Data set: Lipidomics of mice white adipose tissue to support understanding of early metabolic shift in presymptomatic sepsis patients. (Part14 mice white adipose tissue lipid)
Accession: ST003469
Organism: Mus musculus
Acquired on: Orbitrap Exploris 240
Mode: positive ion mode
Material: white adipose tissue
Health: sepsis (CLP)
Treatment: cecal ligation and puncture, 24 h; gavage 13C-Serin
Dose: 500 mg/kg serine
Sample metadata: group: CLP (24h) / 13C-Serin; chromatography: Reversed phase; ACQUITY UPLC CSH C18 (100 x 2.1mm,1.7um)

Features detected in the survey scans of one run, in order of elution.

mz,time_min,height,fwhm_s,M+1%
695.522,13.71,7.1e5,8,-
765.577,13.71,6.8e5,13,-
800.662,13.72,5.1e6,3,64
341.305,13.72,5.1e6,5,27
567.498,13.72,3.2e6,4,40
1448.117,13.72,3.1e6,3,84
822.658,13.72,1.9e6,4,71
507.477,13.72,1.2e6,3,47
782.649,13.72,8.0e5,4,-
839.701,13.72,7.2e5,5,-
843.701,13.73,3.8e6,4,62
589.480,13.73,2.5e6,3,38
626.572,13.73,9.3e5,3,-
238.099,13.73,7.0e5,29,-
605.454,13.73,6.8e5,3,-
661.560,13.74,4.5e6,4,-
617.512,13.74,2.9e6,3,43
846.622,13.74,2.0e6,5,61
577.519,13.74,1.5e6,4,51
1436.115,13.74,1.1e6,4,94
641.589,13.74,7.9e5,5,-
840.649,13.74,7.1e5,4,74
555.498,13.74,6.7e5,4,-
672.557,13.75,5.5e6,7,46
892.679,13.75,4.0e6,5,59
744.615,13.75,3.5e6,5,55
1353.206,13.75,1.7e6,3,95
572.525,13.75,1.6e6,5,38
704.619,13.75,1.2e6,5,55
665.513,13.75,1.2e6,4,-
1296.144,13.75,1.2e6,3,117
1352.207,13.75,1.0e6,3,-
628.587,13.75,1.0e6,4,-
707.620,13.76,3.5e6,3,-
620.526,13.76,2.7e6,4,37
721.539,13.76,2.4e6,3,-
667.528,13.76,2.2e6,5,51
804.707,13.76,2.2e6,10,-
780.707,13.76,1.9e6,4,46
676.587,13.76,1.3e6,5,-
709.541,13.76,1.1e6,4,-
363.253,13.76,9.8e5,3,-
577.481,13.76,6.5e5,5,-
690.567,13.77,4.4e6,8,47
817.684,13.77,3.0e6,4,-
818.689,13.77,2.7e6,4,27
729.600,13.77,2.3e6,4,-
753.599,13.77,2.0e6,10,-
539.503,13.77,1.1e6,6,33
653.570,13.77,8.1e5,3,-
1134.255,13.78,2.5e6,4,-
688.612,13.78,1.9e6,3,40
339.289,13.78,1.7e6,5,19
980.332,13.78,1.5e6,4,89
653.512,13.78,1.3e6,10,45
831.693,13.78,1.3e6,4,48
953.307,13.78,8.2e5,3,-
954.301,13.78,8.1e5,5,-
624.592,13.78,6.4e5,5,-
643.527,13.80,5.1e6,4,40
740.620,13.80,3.5e6,3,-
603.535,13.80,1.5e6,5,-
859.727,13.80,1.4e6,5,64
659.501,13.80,1.2e6,4,47
1192.314,13.80,1.1e6,5,72
754.600,13.81,2.3e6,7,-
612.592,13.81,1.8e6,8,35
1011.722,13.81,1.4e6,3,80
556.530,13.81,1.3e6,9,-
644.562,13.81,1.3e6,3,-
1058.255,13.81,1.0e6,5,70
481.462,13.82,6.0e6,4,39
803.696,13.82,2.5e6,7,-
751.587,13.82,2.3e6,5,51
848.718,13.82,1.1e6,3,-
653.625,13.82,8.5e5,4,-
822.660,13.83,2.6e6,4,59
688.587,13.83,2.4e6,3,49
431.316,13.83,8.6e5,3,-
683.523,13.83,8.6e5,3,-
710.572,13.84,5.8e6,5,62
666.639,13.84,4.9e6,3,54
869.682,13.84,1.7e6,8,40
727.583,13.84,9.6e5,5,-
1398.102,13.84,8.6e5,5,117
810.682,13.85,6.2e6,5,62
203.179,13.85,6.1e6,3,14
1176.209,13.85,5.3e6,3,98
240.269,13.85,5.3e6,4,15
790.691,13.85,4.3e6,10,51
605.514,13.85,4.2e6,4,32
1292.239,13.85,3.4e6,4,116
742.599,13.85,2.8e6,6,38
739.585,13.85,2.7e6,4,44
832.663,13.85,1.7e6,5,64
1232.003,13.85,1.6e6,3,88
594.582,13.85,1.6e6,4,55
620.598,13.85,1.5e6,4,34
1088.161,13.85,1.2e6,3,-
927.662,13.85,1.1e6,4,71
